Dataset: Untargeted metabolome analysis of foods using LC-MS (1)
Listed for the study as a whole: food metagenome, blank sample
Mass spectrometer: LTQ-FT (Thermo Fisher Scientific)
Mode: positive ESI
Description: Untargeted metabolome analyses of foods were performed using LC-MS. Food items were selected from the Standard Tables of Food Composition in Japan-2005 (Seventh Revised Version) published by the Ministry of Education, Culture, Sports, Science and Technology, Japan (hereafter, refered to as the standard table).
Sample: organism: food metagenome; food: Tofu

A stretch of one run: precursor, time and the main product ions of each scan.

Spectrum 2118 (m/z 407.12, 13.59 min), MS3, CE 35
389.003:1.00
370.980:0.21
301.052:0.13
344.998:0.04

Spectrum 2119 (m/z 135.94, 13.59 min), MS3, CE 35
135.892:1.00

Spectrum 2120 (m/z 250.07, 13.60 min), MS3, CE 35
208.101:1.00
195.988:0.50
179.065:0.05
232.032:0.03

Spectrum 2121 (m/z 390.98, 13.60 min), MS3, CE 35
373.019:1.00
301.033:0.31
345.030:0.16
329.072:0.14
256.871:0.08
347.002:0.07
303.091:0.06
348.899:0.05
305.006:0.05

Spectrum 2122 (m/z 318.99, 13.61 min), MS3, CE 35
274.929:1.00
235.073:0.24
200.497:0.09
203.059:0.08
213.134:0.07

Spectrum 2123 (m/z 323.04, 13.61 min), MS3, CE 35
305.027:1.00
146.043:0.75

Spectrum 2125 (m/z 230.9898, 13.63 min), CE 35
213.083:1.00
70.012:0.56
159.057:0.42
168.941:0.37
212.158:0.32
116.152:0.26
201.025:0.24
175.056:0.18
214.216:0.18
143.047:0.13
142.075:0.12
132.035:0.07

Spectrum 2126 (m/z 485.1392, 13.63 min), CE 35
323.033:1.00
304.996:0.04
146.109:0.03

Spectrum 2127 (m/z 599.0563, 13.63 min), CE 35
407.128:1.00
554.446:0.10
389.140:0.07
534.428:0.04

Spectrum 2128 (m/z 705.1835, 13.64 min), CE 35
543.250:1.00

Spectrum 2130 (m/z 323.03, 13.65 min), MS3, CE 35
304.945:1.00
146.036:0.92
304.293:0.06

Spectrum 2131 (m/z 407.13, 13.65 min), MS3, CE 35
389.010:1.00
371.069:0.20
301.022:0.12
344.976:0.05
